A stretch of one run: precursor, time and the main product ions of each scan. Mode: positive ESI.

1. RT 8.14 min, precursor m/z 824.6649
184.0664 : 1.000
185.0706 : 0.116
186.0725 : 0.116
219.1772 : 0.124
311.1639 : 0.142
363.2747 : 0.122
387.2868 : 0.147
395.2559 : 0.133
437.8992 : 0.116
477.2215 : 0.124
502.3296 : 0.156
527.2496 : 0.138
677.4028 : 0.120
821.4401 : 0.116

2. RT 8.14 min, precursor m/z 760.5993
124.9972 : 0.109
142.0188 : 0.107
184.0679 : 1.000
185.0697 : 0.111
204.0800 : 0.102
265.2518 : 0.120
339.2885 : 0.304
340.2901 : 0.130
420.3262 : 0.144
424.1575 : 0.121
465.6534 : 0.100
570.3199 : 0.116
592.5303 : 0.109
700.4991 : 0.098

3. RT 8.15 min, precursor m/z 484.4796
119.1155 : 0.152
132.1138 : 0.140
200.1951 : 0.993
201.1933 : 0.157
223.9750 : 0.149
228.2259 : 0.778
229.2299 : 0.231
283.2563 : 0.665
311.2915 : 1.000
312.2907 : 0.318
318.6877 : 0.137
323.2253 : 0.202
359.2528 : 0.137
421.2412 : 0.149

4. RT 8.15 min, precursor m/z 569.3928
203.0497 : 0.279
277.1750 : 1.000
279.1900 : 0.931
280.1923 : 0.563
313.1813 : 0.324
314.1852 : 0.292
327.1587 : 0.539
328.1541 : 0.300
329.1717 : 0.952
331.1747 : 0.304
392.7800 : 0.271
426.3250 : 0.283
509.3370 : 0.328
569.3854 : 0.267

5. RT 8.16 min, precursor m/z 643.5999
121.0078 : 0.551
171.0053 : 0.273
218.9064 : 0.239
279.1786 : 0.214
321.2144 : 0.235
330.6607 : 0.239
333.2452 : 0.231
389.2825 : 0.252
391.3032 : 1.000
392.3053 : 0.509
397.2561 : 0.295
405.7873 : 0.321
408.3081 : 0.218
640.7496 : 0.299

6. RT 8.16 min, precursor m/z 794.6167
184.0697 : 1.000
195.0058 : 0.154
282.2653 : 0.154
291.8823 : 0.154
366.1357 : 0.175
390.3037 : 0.162
413.2598 : 0.152
421.3107 : 0.177
437.1931 : 0.291
441.2879 : 0.231
605.5458 : 0.278
606.5407 : 0.417
607.5560 : 0.280
735.5364 : 0.182

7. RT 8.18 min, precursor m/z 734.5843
184.0673 : 1.000
185.0683 : 0.144
245.1559 : 0.086
313.2710 : 0.070
339.2911 : 0.098
340.2951 : 0.083
381.2976 : 0.162
402.7629 : 0.095
413.2595 : 0.075
422.2297 : 0.074
426.3136 : 0.079
462.7000 : 0.074
482.7395 : 0.078
591.5685 : 0.111

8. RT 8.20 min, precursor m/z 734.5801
53.0784 : 0.127
106.9710 : 0.120
170.1346 : 0.159
184.0678 : 1.000
295.3216 : 0.120
339.2839 : 0.183
340.2926 : 0.127
346.2035 : 0.127
351.1519 : 0.127
381.2923 : 0.536
397.2675 : 0.125
553.9284 : 0.138
594.2745 : 0.129
734.5748 : 0.271

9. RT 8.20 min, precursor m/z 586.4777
104.0972 : 0.235
119.0806 : 0.226
133.0759 : 0.262
284.2918 : 1.000
285.0125 : 0.281
311.0092 : 0.231
337.2190 : 0.240
339.2094 : 0.281
400.7528 : 0.244
407.2028 : 0.244
413.2633 : 0.235
426.8206 : 0.226
435.1554 : 0.226
563.2054 : 0.235

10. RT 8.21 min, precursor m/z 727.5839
184.0634 : 0.567
199.1812 : 0.406
211.0970 : 0.399
337.2744 : 0.588
339.2867 : 0.521
365.2959 : 1.000
366.3077 : 0.655
381.2975 : 0.378
382.2989 : 0.426
544.5055 : 0.953
589.5528 : 0.534
668.4966 : 0.966
669.4434 : 0.406
669.4789 : 0.487

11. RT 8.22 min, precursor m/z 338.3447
96.0791 : 0.481
97.0547 : 0.750
107.0780 : 0.852
109.0907 : 0.491
111.0738 : 1.000
114.0866 : 0.583
121.0939 : 0.879
123.1135 : 0.629
128.1015 : 0.537
149.0508 : 0.509
163.1416 : 0.491
165.0556 : 0.481
233.0602 : 0.519
244.1321 : 0.528

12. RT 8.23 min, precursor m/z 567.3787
277.1747 : 1.000
278.1808 : 0.312
279.1909 : 0.556
313.1831 : 0.147
321.1464 : 0.080
327.1586 : 0.599
328.1647 : 0.152
329.1747 : 0.262
330.1722 : 0.173
330.9753 : 0.076
331.1725 : 0.098
331.2097 : 0.071
332.1853 : 0.087
527.3454 : 0.083

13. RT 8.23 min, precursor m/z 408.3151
102.9394 : 0.198
134.0901 : 0.236
150.0801 : 0.194
178.1126 : 0.384
184.0711 : 0.202
203.0978 : 0.225
213.0673 : 0.198
223.1240 : 0.298
235.0142 : 0.198
264.2634 : 1.000
305.0768 : 0.233
311.1848 : 0.217
344.2703 : 0.202
359.2473 : 0.194

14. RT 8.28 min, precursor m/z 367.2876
130.9922 : 0.900
141.0625 : 0.733
143.8814 : 0.667
184.0831 : 0.983
195.0640 : 0.850
257.2321 : 0.783
267.1572 : 0.700
277.1345 : 0.833
295.1885 : 1.000
310.1680 : 0.883
319.1982 : 0.967
331.2035 : 0.667
339.2536 : 0.850
349.2273 : 0.967

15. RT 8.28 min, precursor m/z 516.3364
97.0253 : 0.446
115.0339 : 0.378
147.1116 : 0.385
202.1167 : 0.371
246.8567 : 0.371
248.1239 : 1.000
252.2499 : 0.466
266.1434 : 0.385
274.1913 : 0.432
329.1934 : 0.452
339.2939 : 0.378
400.9961 : 0.446
404.1989 : 0.628
456.3054 : 0.770

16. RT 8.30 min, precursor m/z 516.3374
146.0541 : 0.549
168.0598 : 0.559
225.2391 : 0.686
245.1528 : 0.510
248.1218 : 0.853
249.1281 : 0.559
266.1349 : 1.000
268.1434 : 0.559
277.1046 : 0.500
359.1795 : 0.520
436.3892 : 0.559
452.1560 : 0.579
456.2986 : 0.990
464.3405 : 0.520

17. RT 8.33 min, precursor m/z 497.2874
140.0623 : 0.482
147.0729 : 0.456
211.9680 : 0.447
235.1881 : 0.482
279.1983 : 0.491
341.2977 : 0.465
371.2546 : 0.447
385.1949 : 0.526
387.2241 : 0.465
396.8950 : 0.561
397.2716 : 0.465
426.8208 : 0.500
441.2165 : 1.000
455.7420 : 0.438

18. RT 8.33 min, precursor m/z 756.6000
137.1321 : 0.134
163.9583 : 0.130
184.0679 : 1.000
185.0724 : 0.165
234.2250 : 0.139
337.2646 : 0.267
339.2816 : 0.493
340.2841 : 0.203
365.3013 : 0.174
386.3906 : 0.143
392.2869 : 0.194
398.2616 : 0.145
422.3196 : 0.174
617.5845 : 0.172

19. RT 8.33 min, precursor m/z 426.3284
149.0071 : 0.836
155.0019 : 0.699
306.1898 : 1.000
309.2820 : 0.671
310.2625 : 0.699
321.1999 : 0.849
327.0670 : 0.671
345.2382 : 0.671
360.2473 : 0.849
371.2201 : 0.712
375.2945 : 0.836
396.7880 : 0.671
417.3097 : 0.781
418.3142 : 0.685

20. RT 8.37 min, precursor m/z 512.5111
140.8947 : 0.174
256.2602 : 1.000
257.2601 : 0.246
283.2582 : 0.987
284.2670 : 0.272
285.2646 : 0.195
302.0437 : 0.139
339.2242 : 0.272
371.2607 : 0.151
371.7569 : 0.149
372.2739 : 0.220
381.2731 : 0.133
486.0936 : 0.174
510.9228 : 0.141

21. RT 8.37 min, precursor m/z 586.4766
89.0830 : 0.444
237.1112 : 0.346
263.1271 : 0.333
284.2909 : 1.000
284.9925 : 0.340
285.2956 : 0.373
327.1569 : 0.399
357.1876 : 0.399
370.7334 : 0.333
448.2385 : 0.444
492.3334 : 0.333
503.4359 : 0.379
584.3883 : 0.346
586.4727 : 0.915

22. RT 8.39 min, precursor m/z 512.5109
121.0931 : 0.153
131.0046 : 0.143
212.9685 : 0.098
229.1585 : 0.105
256.2579 : 1.000
257.2620 : 0.291
274.2712 : 0.211
275.2751 : 0.133
283.2581 : 0.406
284.2612 : 0.265
285.2915 : 0.096
311.2946 : 0.140
352.6636 : 0.112
380.1665 : 0.096

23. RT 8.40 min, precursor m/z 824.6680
124.9937 : 0.139
184.0677 : 1.000
185.0670 : 0.312
368.2477 : 0.159
459.3337 : 0.159
464.2375 : 0.167
468.2628 : 0.145
489.3846 : 0.156
494.2113 : 0.159
537.3199 : 0.142
539.3972 : 0.159
742.5775 : 0.178
782.3996 : 0.170
816.4240 : 0.161

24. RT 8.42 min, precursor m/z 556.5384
146.0925 : 0.257
225.0658 : 0.345
253.1543 : 0.277
283.2577 : 0.403
299.1565 : 0.262
313.1814 : 0.456
313.2096 : 0.267
341.2536 : 0.286
342.2393 : 0.262
360.2510 : 0.277
378.2828 : 1.000
378.7874 : 0.543
379.2919 : 0.359
446.2556 : 0.286

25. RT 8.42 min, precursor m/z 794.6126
124.9415 : 0.190
138.0501 : 0.160
143.0639 : 0.193
184.0678 : 1.000
186.0778 : 0.160
265.2623 : 0.168
366.1385 : 0.207
437.1886 : 0.455
458.2896 : 0.185
605.5443 : 0.328
606.5474 : 0.438
607.5499 : 0.207
614.4887 : 0.187
794.6055 : 0.245

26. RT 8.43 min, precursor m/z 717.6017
52.9553 : 0.043
178.1896 : 0.040
184.0682 : 1.000
185.0697 : 0.124
360.3215 : 0.111
378.2873 : 0.042
381.2968 : 0.209
382.2954 : 0.041
462.3233 : 0.042
482.3591 : 0.061

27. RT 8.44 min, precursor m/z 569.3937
222.2097 : 0.059
277.1725 : 1.000
278.1772 : 0.228
279.1895 : 0.502
280.1954 : 0.175
313.1780 : 0.187
314.1810 : 0.054
327.1564 : 0.656
328.1599 : 0.063
329.1705 : 0.676
330.1779 : 0.161
331.1685 : 0.066
399.2212 : 0.056
567.3560 : 0.135

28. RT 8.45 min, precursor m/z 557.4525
245.1546 : 0.060
378.2863 : 1.000
378.7877 : 0.502
379.2911 : 0.142
379.7871 : 0.075
380.2856 : 0.068
387.2956 : 0.054

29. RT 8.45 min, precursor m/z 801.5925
184.0687 : 1.000
204.0772 : 0.221
341.2258 : 0.161
397.2541 : 0.186
415.2721 : 0.254
441.2935 : 0.399
442.2973 : 0.178
443.2651 : 0.940
444.2713 : 0.343
445.2687 : 0.205
461.2777 : 0.357
681.5364 : 0.207
798.6311 : 0.169
799.6715 : 0.196

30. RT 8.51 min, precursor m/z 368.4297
115.0189 : 0.506
130.9955 : 0.630
135.1172 : 0.543
178.9766 : 0.568
184.8504 : 0.580
197.0083 : 0.518
199.1476 : 1.000
243.2065 : 0.518
267.1571 : 0.543
297.0130 : 0.740
300.0622 : 0.667
337.1898 : 0.543
343.2042 : 0.630
352.3908 : 0.568

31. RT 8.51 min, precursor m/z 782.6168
128.0767 : 0.071
163.1033 : 0.078
184.0687 : 1.000
201.1093 : 0.081
288.9221 : 0.071
337.2706 : 0.109
339.2888 : 0.193
425.9620 : 0.082
434.7903 : 0.071
446.3330 : 0.112
501.4334 : 0.077
521.3772 : 0.073
541.3534 : 0.079
722.5588 : 0.071

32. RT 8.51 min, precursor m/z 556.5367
221.0396 : 0.520
234.1122 : 0.398
256.2596 : 0.545
267.1538 : 0.447
283.2609 : 1.000
300.1380 : 0.463
300.2869 : 0.390
328.3418 : 0.423
378.2602 : 0.537
404.6615 : 0.439
417.3218 : 0.512
448.8199 : 0.618
461.1946 : 0.463
494.4850 : 0.423

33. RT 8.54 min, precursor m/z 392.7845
149.0170 : 0.534
242.1465 : 0.298
276.0621 : 0.288
305.1287 : 0.340
311.1952 : 0.335
314.2067 : 0.293
317.2079 : 0.330
321.2247 : 0.340
331.2151 : 0.466
339.2147 : 0.539
372.2776 : 0.325
381.2706 : 1.000
385.0385 : 0.314
389.1406 : 0.293

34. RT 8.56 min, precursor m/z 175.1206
109.0760 : 0.374
115.0486 : 0.216
118.0590 : 0.367
132.0701 : 0.331
133.0643 : 0.496
145.0697 : 0.381
146.0947 : 0.468
158.0938 : 0.403
159.0881 : 0.734
159.1207 : 0.353
160.0926 : 1.000

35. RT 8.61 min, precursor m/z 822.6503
117.0786 : 0.098
146.0083 : 0.121
147.0536 : 0.109
172.8128 : 0.113
184.0666 : 1.000
185.0713 : 0.125
186.0697 : 0.100
186.1864 : 0.096
207.9923 : 0.096
275.0978 : 0.096
275.9928 : 0.098
588.5074 : 0.126
629.6226 : 0.105
671.4245 : 0.102

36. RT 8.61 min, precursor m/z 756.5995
155.0068 : 0.069
184.0669 : 1.000
185.0734 : 0.068
285.2242 : 0.069
302.1992 : 0.069
313.2754 : 0.125
337.2703 : 0.128
339.2885 : 0.221
340.2972 : 0.100
363.2994 : 0.082
385.2376 : 0.082
395.2715 : 0.069
572.5452 : 0.067
616.5690 : 0.112

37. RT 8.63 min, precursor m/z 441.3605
107.9548 : 0.795
109.0574 : 0.767
123.1047 : 0.657
135.1195 : 0.630
144.0699 : 0.876
236.9580 : 0.671
298.3071 : 0.712
307.2664 : 0.795
312.0171 : 0.712
341.2345 : 0.972
342.2339 : 1.000
343.2484 : 0.781
350.7792 : 0.657
408.2715 : 0.630

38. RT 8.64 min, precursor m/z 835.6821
184.0687 : 1.000
208.0009 : 0.311
266.2733 : 0.353
360.1113 : 0.395
468.2971 : 0.425
474.4567 : 0.335
492.4836 : 0.617
655.5800 : 0.515
707.5089 : 0.317
769.6008 : 0.377
774.6998 : 0.377
776.5916 : 0.545
832.5562 : 0.347
833.6415 : 0.389

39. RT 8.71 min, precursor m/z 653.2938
217.1030 : 0.191
221.1435 : 0.208
264.2646 : 0.182
345.2201 : 0.211
372.2690 : 0.337
385.1584 : 0.257
409.0582 : 0.323
449.3054 : 0.205
519.5125 : 0.218
541.1599 : 0.640
590.3904 : 0.307
597.2203 : 1.000
599.2120 : 0.284
653.2847 : 0.353

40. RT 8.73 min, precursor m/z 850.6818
125.0083 : 0.146
150.1264 : 0.138
184.0696 : 1.000
185.0670 : 0.148
219.1684 : 0.156
284.9926 : 0.143
434.3592 : 0.135
536.1309 : 0.141
543.3784 : 0.133
666.0074 : 0.143
782.5722 : 0.133
808.9746 : 0.135
814.9979 : 0.154
846.6202 : 0.190

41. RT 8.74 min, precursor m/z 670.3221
138.0481 : 0.552
168.0597 : 0.289
407.1356 : 0.662
409.0612 : 0.274
446.8286 : 0.313
541.1456 : 0.328
597.2233 : 0.965
598.2288 : 0.303
598.2913 : 0.293
652.8164 : 0.279
653.2793 : 1.000
654.2924 : 0.861
655.3016 : 0.299
668.6199 : 0.293

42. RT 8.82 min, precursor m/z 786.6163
184.0685 : 1.000
262.2307 : 0.066
337.2693 : 0.080
339.2856 : 0.124
340.2906 : 0.056
395.3063 : 0.056
396.3052 : 0.060
413.2651 : 0.087
446.3423 : 0.071
603.5515 : 0.092
604.5378 : 0.062
605.5464 : 0.407
606.5509 : 0.091
643.5867 : 0.068

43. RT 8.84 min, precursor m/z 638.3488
215.1385 : 0.155
223.0478 : 0.173
271.1998 : 0.236
279.1126 : 0.368
335.1737 : 0.393
336.1780 : 0.243
398.2754 : 0.186
453.1209 : 0.155
509.1827 : 1.000
510.1811 : 0.390
565.2423 : 0.999
566.2466 : 0.177
621.3064 : 0.563
622.3027 : 0.216

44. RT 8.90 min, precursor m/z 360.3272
133.0920 : 0.253
134.8306 : 0.259
137.0925 : 0.281
149.0144 : 0.287
197.0697 : 0.374
314.1257 : 0.264
323.0530 : 0.299
323.2288 : 0.316
324.3560 : 0.247
325.2488 : 0.253
327.2576 : 0.264
341.2288 : 1.000
343.2632 : 0.379
350.9991 : 0.328

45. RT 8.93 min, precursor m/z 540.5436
145.1179 : 0.192
225.0362 : 0.215
256.2590 : 1.000
283.2564 : 0.355
284.2608 : 0.287
284.2900 : 0.506
285.2917 : 0.196
297.2774 : 0.264
311.2905 : 0.509
312.2938 : 0.309
313.3007 : 0.181
359.2401 : 0.245
452.6682 : 0.230
525.1687 : 0.185

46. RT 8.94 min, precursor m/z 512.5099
60.9123 : 0.265
97.9959 : 0.205
107.0411 : 0.175
132.8397 : 0.179
177.1025 : 0.198
228.2336 : 0.175
256.2591 : 1.000
257.2643 : 0.179
283.2595 : 0.630
299.1327 : 0.179
311.2914 : 0.481
427.3350 : 0.202
510.3521 : 0.507
512.5027 : 0.589

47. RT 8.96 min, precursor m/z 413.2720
108.9806 : 0.500
111.9521 : 0.464
129.0445 : 0.491
153.0464 : 0.527
162.9942 : 0.473
172.0058 : 0.518
181.0776 : 0.455
189.0128 : 0.455
194.1537 : 0.509
226.2196 : 0.518
269.2589 : 0.582
301.1409 : 1.000
337.1864 : 0.446
342.1585 : 0.446

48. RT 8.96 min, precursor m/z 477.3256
125.0550 : 0.276
153.0496 : 1.000
171.0078 : 0.271
171.0609 : 0.462
207.0652 : 0.261
213.1719 : 0.261
253.0651 : 0.342
305.1791 : 0.286
306.1864 : 0.281
321.2607 : 0.291
365.1922 : 0.940
417.2994 : 0.352
454.6598 : 0.307
474.3602 : 0.362

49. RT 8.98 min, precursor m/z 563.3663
104.1006 : 0.162
148.0057 : 0.169
173.0704 : 0.265
179.0622 : 0.204
197.0783 : 0.485
236.1255 : 0.204
239.0974 : 0.220
268.2411 : 0.148
277.1745 : 1.000
306.1792 : 0.159
327.1537 : 0.335
501.3758 : 0.162
560.3878 : 0.461
561.3993 : 0.262

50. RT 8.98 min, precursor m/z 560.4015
173.0771 : 0.283
179.0681 : 0.477
191.1188 : 0.288
197.0757 : 0.539
236.9672 : 0.319
256.2537 : 0.277
285.3012 : 0.277
391.2197 : 0.272
446.2467 : 0.346
448.2632 : 1.000
472.3831 : 0.272
488.2408 : 0.309
557.5251 : 0.304
558.3785 : 0.723

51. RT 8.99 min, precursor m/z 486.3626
133.0787 : 0.750
159.0055 : 0.735
183.0910 : 1.000
217.1025 : 0.823
221.1432 : 0.677
283.1682 : 0.750
288.9153 : 0.721
331.2540 : 0.897
374.2275 : 0.941
394.2556 : 0.721
419.3605 : 0.662
442.9426 : 0.750
443.2232 : 0.838
484.3142 : 0.823

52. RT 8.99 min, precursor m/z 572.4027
202.1178 : 0.500
230.1112 : 0.535
248.1253 : 1.000
266.1337 : 0.833
267.1408 : 0.500
279.1906 : 0.789
284.2875 : 0.605
329.1703 : 0.938
427.8118 : 0.526
429.3233 : 0.500
430.7839 : 0.483
431.7796 : 0.597
460.2800 : 0.535
461.2700 : 0.789

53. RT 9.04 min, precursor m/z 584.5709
120.0727 : 0.413
121.0930 : 0.357
149.1285 : 0.392
164.8204 : 0.419
181.0506 : 0.378
236.9762 : 0.364
298.3069 : 0.364
300.2888 : 1.000
302.2973 : 0.399
311.2898 : 0.783
328.3170 : 0.741
366.0439 : 0.371
440.8722 : 0.538
554.2795 : 0.448

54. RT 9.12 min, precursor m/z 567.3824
142.0781 : 0.244
143.8934 : 0.233
187.1407 : 0.204
220.1415 : 0.233
256.2439 : 0.267
277.1762 : 1.000
278.1797 : 0.478
279.1871 : 0.544
304.1810 : 0.226
313.1688 : 0.396
319.1922 : 0.222
327.1577 : 0.370
468.2588 : 0.215
565.4575 : 0.270

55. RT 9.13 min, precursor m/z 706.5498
82.9701 : 0.068
124.9928 : 0.081
166.0874 : 0.072
179.0965 : 0.084
184.0682 : 1.000
185.0706 : 0.161
261.7896 : 0.080
397.2719 : 0.135
413.2721 : 0.073
414.2633 : 0.072
435.8326 : 0.080
479.3928 : 0.069
640.9408 : 0.081
703.5144 : 0.068

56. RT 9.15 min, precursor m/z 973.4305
330.9827 : 0.215
413.2659 : 0.210
576.4943 : 0.206
586.3718 : 0.335
621.3074 : 0.575
638.3437 : 0.421
639.3287 : 0.210
643.2878 : 1.000
644.2921 : 0.523
660.7912 : 0.202
663.2483 : 0.206
777.9211 : 0.197
835.6309 : 0.227
928.4719 : 0.202

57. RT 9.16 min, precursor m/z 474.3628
137.0018 : 0.896
204.0858 : 0.747
207.0439 : 0.836
207.0639 : 0.627
219.1655 : 0.821
223.0664 : 0.761
236.8449 : 0.806
259.0030 : 0.627
279.1586 : 0.806
338.8251 : 0.642
361.2169 : 1.000
440.7558 : 0.791
458.2048 : 0.747
468.2674 : 0.836

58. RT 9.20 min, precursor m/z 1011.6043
187.9444 : 0.061
341.8567 : 0.064
391.2792 : 1.000
392.2825 : 0.249
393.2859 : 0.090
394.2844 : 0.052
395.3073 : 0.053
488.2454 : 0.055
622.3073 : 0.067
643.2914 : 0.623
644.2947 : 0.367
645.2984 : 0.142
662.3055 : 0.069
753.2162 : 0.067

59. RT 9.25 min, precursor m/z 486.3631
92.9208 : 0.350
110.9670 : 0.350
217.0823 : 0.299
265.9621 : 0.395
314.2919 : 0.325
321.7531 : 0.344
369.2222 : 0.319
371.9837 : 0.401
373.7778 : 0.299
374.2313 : 1.000
374.2664 : 0.427
375.2388 : 0.319
425.2197 : 0.389
427.8247 : 0.331

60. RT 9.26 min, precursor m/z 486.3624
181.0751 : 0.201
212.1189 : 0.213
240.0154 : 0.256
261.9959 : 0.272
262.1000 : 0.394
269.2493 : 0.248
292.1408 : 0.228
318.1553 : 0.232
332.0842 : 0.193
337.8409 : 0.205
374.2234 : 1.000
375.2261 : 0.484
422.8927 : 0.197
484.4770 : 0.232

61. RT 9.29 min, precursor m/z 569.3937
125.1264 : 0.125
220.1299 : 0.206
248.1262 : 0.143
249.1331 : 0.195
266.1323 : 0.199
277.1722 : 0.183
279.1873 : 1.000
313.1770 : 0.791
314.1806 : 0.117
329.1693 : 0.619
330.1768 : 0.143
331.1665 : 0.166
460.2757 : 0.125
512.3599 : 0.127

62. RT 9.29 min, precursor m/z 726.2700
184.0664 : 0.270
186.0765 : 0.192
219.1657 : 0.120
278.1591 : 0.120
307.2913 : 0.134
339.2835 : 0.160
343.0242 : 0.130
572.4006 : 0.130
637.5158 : 0.122
683.2313 : 1.000
684.2335 : 0.218
685.2361 : 0.537
686.2374 : 0.433
724.5562 : 0.156

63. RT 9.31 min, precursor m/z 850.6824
184.0686 : 1.000
185.0726 : 0.124
215.1228 : 0.124
217.1058 : 0.149
301.2632 : 0.113
329.2010 : 0.140
364.7783 : 0.122
511.4048 : 0.124
610.4031 : 0.124
712.5781 : 0.149
786.7529 : 0.115
846.6417 : 0.124
848.5543 : 0.149
850.6809 : 0.151

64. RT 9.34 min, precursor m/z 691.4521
184.0688 : 0.753
193.1240 : 0.779
195.1059 : 0.727
209.2226 : 0.701
248.1653 : 0.688
251.0896 : 0.831
253.0977 : 0.675
258.1650 : 0.909
281.2636 : 0.753
286.2404 : 0.870
326.1685 : 0.792
613.5579 : 0.662
689.4836 : 1.000
689.5083 : 0.766

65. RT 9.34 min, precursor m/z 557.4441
100.8708 : 0.235
177.1027 : 0.276
237.1422 : 0.317
270.2785 : 1.000
271.2848 : 0.350
311.2925 : 0.798
312.2903 : 0.379
313.2911 : 0.263
363.0780 : 0.239
386.0237 : 0.243
417.2981 : 0.263
518.3842 : 0.230
555.3492 : 0.280
555.5477 : 0.901

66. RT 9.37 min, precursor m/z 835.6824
131.0663 : 0.322
184.0701 : 1.000
279.0757 : 0.286
297.0972 : 0.256
329.2334 : 0.256
404.7741 : 0.332
455.3094 : 0.256
469.3230 : 0.271
512.2599 : 0.271
562.5361 : 0.256
581.3726 : 0.327
653.6053 : 0.271
654.5537 : 0.261
776.5945 : 0.367

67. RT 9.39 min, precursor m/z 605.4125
109.8569 : 0.531
138.0542 : 0.514
159.1387 : 0.748
177.1053 : 0.504
179.0674 : 0.459
187.0728 : 0.478
225.0723 : 0.631
225.7562 : 0.550
229.9938 : 0.478
322.1649 : 0.901
422.2383 : 0.514
490.3098 : 0.514
545.3821 : 1.000
602.3879 : 0.567

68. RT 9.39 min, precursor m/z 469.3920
102.9576 : 0.195
186.0103 : 0.208
263.0242 : 0.222
264.2715 : 0.231
285.1474 : 0.290
325.3174 : 0.213
339.2430 : 0.204
349.1719 : 0.240
354.7407 : 0.258
391.9958 : 0.271
410.2442 : 0.226
466.3538 : 0.217
466.5443 : 0.240
469.3857 : 1.000

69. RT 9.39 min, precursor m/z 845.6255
65.8861 : 0.234
184.0689 : 1.000
219.1726 : 0.230
331.3232 : 0.201
406.7379 : 0.201
425.3593 : 0.442
455.3179 : 0.187
524.2666 : 0.209
605.4828 : 0.187
668.9122 : 0.302
691.4407 : 0.187
705.3419 : 0.205
807.9855 : 0.187
841.6002 : 0.212

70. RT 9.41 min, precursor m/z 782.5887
184.0674 : 1.000
186.0781 : 0.073
191.9947 : 0.072
219.1718 : 0.266
220.1711 : 0.084
260.1635 : 0.072
337.2703 : 0.171
338.2704 : 0.073
339.2892 : 0.247
599.4948 : 0.145
600.4996 : 0.087
723.4897 : 0.134
724.5051 : 0.105
756.5568 : 0.077

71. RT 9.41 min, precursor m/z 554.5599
179.1073 : 0.386
223.0589 : 0.345
270.2739 : 1.000
271.2775 : 0.331
279.0391 : 0.310
283.2614 : 0.365
310.8729 : 0.317
311.2879 : 0.821
312.2946 : 0.600
313.1743 : 0.821
327.2041 : 0.400
339.2283 : 0.434
375.9774 : 0.331
551.3569 : 0.359

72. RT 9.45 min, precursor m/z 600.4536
103.8905 : 0.232
123.1093 : 0.246
194.9921 : 0.242
200.0953 : 0.232
225.0709 : 1.000
263.1372 : 0.232
267.1036 : 0.280
309.2056 : 0.237
327.1719 : 0.280
400.9927 : 0.270
423.1753 : 0.265
462.1317 : 0.237
508.5251 : 0.327
598.4058 : 0.237

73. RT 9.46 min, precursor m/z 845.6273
101.0667 : 0.372
184.0714 : 1.000
233.1487 : 0.296
272.0020 : 0.312
295.0009 : 0.317
297.0959 : 0.241
298.0950 : 0.251
322.9142 : 0.281
399.0389 : 0.347
640.4481 : 0.302
762.0615 : 0.302
784.5784 : 0.271
842.6491 : 0.377
843.7548 : 0.246

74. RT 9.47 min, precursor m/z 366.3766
125.0886 : 0.089
187.0375 : 0.083
191.0010 : 0.117
209.0443 : 0.113
215.0208 : 0.141
268.0331 : 0.079
283.2191 : 0.103
284.2899 : 1.000
285.2935 : 0.173
286.3044 : 0.125
309.1706 : 0.077
313.2102 : 0.099
336.1684 : 0.085
366.3799 : 0.069

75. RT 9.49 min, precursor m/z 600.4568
144.0678 : 0.132
179.1101 : 0.135
225.0742 : 1.000
227.0891 : 0.143
236.0222 : 0.143
266.1245 : 0.148
281.1003 : 0.146
281.1303 : 0.249
314.2957 : 0.146
442.2446 : 0.135
443.2786 : 0.138
490.3145 : 0.230
554.6370 : 0.135
598.4010 : 0.132

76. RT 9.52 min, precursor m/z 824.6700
104.0425 : 0.091
125.9979 : 0.079
133.1540 : 0.078
184.0685 : 1.000
184.0968 : 0.121
185.0711 : 0.218
233.0723 : 0.093
322.1225 : 0.078
389.3057 : 0.083
498.3420 : 0.079
648.9689 : 0.101
660.4430 : 0.084
822.4954 : 0.146
822.6470 : 0.106

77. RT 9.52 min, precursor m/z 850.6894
44.9805 : 0.104
184.0676 : 1.000
214.1460 : 0.108
219.1705 : 0.260
359.0287 : 0.166
378.1945 : 0.118
432.3918 : 0.116
441.2890 : 0.127
460.2722 : 0.125
532.3600 : 0.133
709.4154 : 0.141
785.5190 : 0.104
809.0336 : 0.114
848.6628 : 0.137

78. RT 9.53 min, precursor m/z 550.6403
104.9924 : 0.405
144.0676 : 0.389
188.1271 : 0.381
218.2239 : 0.452
226.9502 : 0.365
244.9721 : 0.540
270.2722 : 1.000
311.2927 : 0.691
341.2132 : 0.373
378.2603 : 0.365
437.2706 : 0.492
447.1987 : 0.428
503.3957 : 0.468
547.3899 : 0.452

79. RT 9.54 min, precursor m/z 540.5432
205.7720 : 0.192
256.2609 : 1.000
257.2643 : 0.313
274.2681 : 0.192
282.2731 : 0.368
283.2553 : 0.265
284.2905 : 0.278
299.0570 : 0.203
300.2762 : 0.203
301.9679 : 0.203
302.3069 : 0.275
311.2952 : 0.708
312.2924 : 0.272
511.2066 : 0.179

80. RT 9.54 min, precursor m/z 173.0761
107.0617 : 0.503
128.0417 : 0.341
131.0656 : 0.254
145.0727 : 0.711
146.0880 : 0.289
155.0632 : 0.405
156.0789 : 0.497
157.0648 : 0.295
157.0847 : 0.277
158.0883 : 0.324
159.0850 : 1.000
159.1065 : 0.347
160.0934 : 0.734
170.0881 : 0.786

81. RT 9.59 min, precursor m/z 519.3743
111.0843 : 0.390
130.1521 : 0.316
205.0133 : 0.338
210.1846 : 0.302
237.1051 : 0.368
271.1851 : 0.419
371.1972 : 0.463
376.3166 : 0.368
403.3420 : 0.316
407.2412 : 1.000
441.3531 : 0.324
491.3143 : 0.331
503.2931 : 0.338
516.3200 : 0.426

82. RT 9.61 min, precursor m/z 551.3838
100.0531 : 0.148
120.9903 : 0.145
123.1115 : 0.142
165.0788 : 0.177
253.2021 : 0.151
279.9405 : 0.157
283.2595 : 0.192
311.1621 : 1.000
311.2953 : 0.265
313.1768 : 0.988
314.1526 : 0.154
314.1845 : 0.395
511.4631 : 0.134
545.9559 : 0.169

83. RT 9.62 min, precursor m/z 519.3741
109.0596 : 0.476
120.9882 : 0.405
134.9972 : 0.516
165.0839 : 0.444
189.0508 : 0.397
264.2388 : 0.444
295.1340 : 0.468
319.1710 : 0.484
391.2320 : 0.405
407.2375 : 1.000
408.2484 : 0.754
425.7984 : 0.452
468.2633 : 0.397
517.0983 : 0.413

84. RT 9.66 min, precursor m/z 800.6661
105.0944 : 0.046
184.0674 : 1.000
185.0732 : 0.089
219.1706 : 0.699
220.1749 : 0.170
346.1559 : 0.043
591.5673 : 0.041
737.5519 : 0.074
797.5173 : 0.056
798.5184 : 0.079
798.6228 : 0.049

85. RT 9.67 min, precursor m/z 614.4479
129.0536 : 0.221
143.0807 : 0.221
147.0972 : 0.210
196.0630 : 0.214
210.0117 : 0.252
223.0559 : 0.244
283.2670 : 0.218
312.1783 : 0.271
328.3170 : 0.225
335.2544 : 0.237
356.3522 : 0.218
543.4020 : 0.263
589.2034 : 0.214
612.5945 : 1.000

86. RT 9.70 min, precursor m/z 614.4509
147.1165 : 0.252
185.0671 : 0.257
192.1739 : 0.248
203.1575 : 0.288
281.2134 : 0.252
317.2935 : 0.288
328.3146 : 0.374
337.2706 : 0.505
357.1415 : 0.248
381.2926 : 0.252
446.9777 : 0.261
488.8086 : 0.261
612.4197 : 0.252
612.5984 : 1.000

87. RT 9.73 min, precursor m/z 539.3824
107.0678 : 0.224
158.9604 : 0.206
229.9604 : 0.217
256.2589 : 0.580
257.2748 : 0.224
284.2909 : 0.317
299.1626 : 0.779
300.2850 : 0.317
311.2904 : 0.381
312.2950 : 0.206
313.1776 : 1.000
314.1732 : 0.313
417.0173 : 0.210
441.2821 : 0.285

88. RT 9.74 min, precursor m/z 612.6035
215.1342 : 0.469
276.1224 : 0.439
283.2789 : 0.454
294.1230 : 0.469
311.2915 : 1.000
312.1613 : 0.446
356.0643 : 0.708
357.0561 : 0.500
467.4324 : 0.554
502.3109 : 0.677
540.9977 : 0.454
550.5544 : 0.461
609.3903 : 0.439
610.3347 : 0.484

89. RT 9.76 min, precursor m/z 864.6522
335.2348 : 0.126
372.1754 : 0.185
390.2039 : 0.140
432.2038 : 0.169
506.3329 : 0.128
522.5247 : 0.565
523.5316 : 0.200
540.5345 : 1.000
540.7476 : 0.124
541.5366 : 0.723
547.4208 : 0.133
564.1460 : 0.171
605.5388 : 0.196
609.3658 : 0.169

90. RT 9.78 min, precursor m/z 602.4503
122.0913 : 0.355
133.0601 : 0.411
164.9839 : 0.380
197.0027 : 0.430
208.0670 : 0.380
225.0690 : 1.000
247.0066 : 0.374
279.2415 : 0.361
281.1446 : 0.374
299.1702 : 0.386
337.1988 : 0.544
419.3238 : 0.405
436.2934 : 0.411
600.4204 : 0.627

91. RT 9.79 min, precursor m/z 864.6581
87.0441 : 0.225
117.0829 : 0.229
184.0686 : 0.458
194.1674 : 0.218
519.3485 : 0.277
520.5350 : 0.299
522.5226 : 0.306
540.3625 : 0.306
540.5325 : 1.000
541.5375 : 0.568
595.3809 : 0.229
604.5452 : 0.347
607.4662 : 0.240
862.5200 : 0.284

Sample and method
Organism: Homo sapiens
Mass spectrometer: maXis
This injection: extract: ethyl acetate then methanol; clinical group: cystic fibrosis; material: sputum
Title: Old Sputum Longitudinal
Accession: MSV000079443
